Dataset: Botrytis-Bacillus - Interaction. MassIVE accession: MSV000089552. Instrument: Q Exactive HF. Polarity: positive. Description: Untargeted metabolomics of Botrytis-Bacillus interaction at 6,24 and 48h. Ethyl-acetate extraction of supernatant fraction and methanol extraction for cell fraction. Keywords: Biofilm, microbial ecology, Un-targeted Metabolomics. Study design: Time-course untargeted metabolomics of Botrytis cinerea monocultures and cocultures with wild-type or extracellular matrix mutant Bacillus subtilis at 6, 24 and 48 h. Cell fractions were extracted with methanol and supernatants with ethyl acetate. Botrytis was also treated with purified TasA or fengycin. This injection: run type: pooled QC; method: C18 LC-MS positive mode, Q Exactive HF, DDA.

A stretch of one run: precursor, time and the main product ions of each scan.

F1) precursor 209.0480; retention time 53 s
209.047: 100
143.965: 49
86.000: 44
116.080: 40

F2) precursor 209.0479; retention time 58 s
209.047: 100
135.023: 83
197.482: 81
122.879: 72
116.504: 70

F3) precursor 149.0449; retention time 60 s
91.058: 100
149.045: 83
121.029: 49
93.037: 49
73.047: 42
115.970: 32
75.027: 28
119.060: 12
97.009: 11
138.856: 11
70.064: 10
93.070: 10

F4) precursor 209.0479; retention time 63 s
209.048: 100
114.696: 66
100.780: 59
113.772: 57
185.679: 57
125.369: 56
131.191: 53
53.356: 52
67.637: 47

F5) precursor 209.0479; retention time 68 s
209.047: 100
126.438: 88
138.789: 83
165.728: 82
148.857: 80

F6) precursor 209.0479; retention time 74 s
203.939: 100
209.047: 86
52.671: 56
52.755: 56
73.175: 54
55.306: 52

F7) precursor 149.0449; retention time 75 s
91.058: 100
149.045: 80
93.037: 59
73.047: 44
121.028: 37
75.027: 23
115.970: 21
116.966: 12
138.986: 12
79.949: 11

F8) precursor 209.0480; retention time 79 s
209.046: 100
135.022: 72
83.929: 71

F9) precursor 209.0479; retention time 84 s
209.048: 100
185.175: 49
123.977: 44
50.976: 44

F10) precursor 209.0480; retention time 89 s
66.756: 100
87.624: 94
68.922: 87
86.852: 87

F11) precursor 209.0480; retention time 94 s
64.094: 100
118.961: 92
111.934: 91
69.897: 90

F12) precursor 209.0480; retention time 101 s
87.019: 100
92.926: 99
51.224: 97
52.977: 95

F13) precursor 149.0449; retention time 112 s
91.058: 100
149.045: 56
93.037: 46
73.047: 34
121.028: 29
75.027: 27
115.971: 21
133.014: 11
138.987: 11
54.980: 9

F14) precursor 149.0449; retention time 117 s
91.058: 100
149.045: 74
93.037: 48
73.047: 44
121.029: 35
75.027: 22
115.971: 14

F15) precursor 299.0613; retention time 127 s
299.062: 100
283.029: 21
285.028: 15
268.996: 5
281.053: 5

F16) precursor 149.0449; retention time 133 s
91.058: 100
149.045: 71
93.037: 48
73.047: 46
75.027: 29
121.029: 25
115.970: 18
115.922: 10

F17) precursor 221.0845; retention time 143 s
91.058: 100
73.047: 36
221.086: 8
121.065: 4
193.158: 4
190.033: 4
59.089: 3

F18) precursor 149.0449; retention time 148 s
91.058: 100
149.045: 78
73.047: 56
121.029: 48
93.037: 42
75.027: 33
115.970: 26
138.986: 16
121.076: 16
121.040: 13
121.066: 13

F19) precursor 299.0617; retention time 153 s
299.061: 100
283.032: 22
184.007: 18
281.052: 14
285.028: 9
120.045: 8
296.880: 8
116.027: 6
53.985: 6
267.000: 6
222.126: 6

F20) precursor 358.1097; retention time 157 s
74.097: 100
156.012: 50
217.886: 22
285.021: 17
57.071: 16
108.045: 11
303.342: 4
92.050: 4
303.307: 3

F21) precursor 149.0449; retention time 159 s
91.058: 100
93.037: 55
149.045: 55
73.047: 37
75.027: 35
121.028: 35
115.970: 13

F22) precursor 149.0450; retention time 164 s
91.058: 100
149.045: 62
93.037: 54
73.048: 44
121.029: 37
115.970: 19
65.039: 15
75.027: 14
133.015: 11
93.071: 10
121.038: 10
78.056: 8

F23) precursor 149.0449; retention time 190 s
91.058: 100
149.045: 79
73.047: 46
93.037: 45
121.029: 33
75.027: 30
115.970: 18
65.039: 16

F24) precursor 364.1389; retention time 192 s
364.139: 100
222.112: 33
176.107: 25
250.108: 16
204.103: 11
221.104: 7
284.896: 6
183.828: 6
70.979: 6
178.084: 5
97.005: 5
95.988: 5

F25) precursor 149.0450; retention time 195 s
91.058: 100
149.045: 81
73.047: 50
93.037: 48
121.029: 40
75.027: 29
65.039: 15
115.971: 12
121.039: 10

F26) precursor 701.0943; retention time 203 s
355.045: 100
333.064: 35
356.053: 6
314.252: 5
254.727: 5
89.073: 5
122.888: 5
173.834: 4

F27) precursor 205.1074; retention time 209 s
171.014: 100
155.019: 23
197.066: 18
153.003: 12
190.078: 8
203.086: 6
194.030: 3

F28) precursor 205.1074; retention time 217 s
171.014: 100
155.019: 22
197.066: 19
87.045: 15
153.003: 14

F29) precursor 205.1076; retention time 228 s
171.014: 100
155.019: 23
197.066: 18
153.004: 11
179.055: 3

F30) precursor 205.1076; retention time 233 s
171.014: 100
155.019: 23
197.066: 19
153.004: 13
179.056: 3
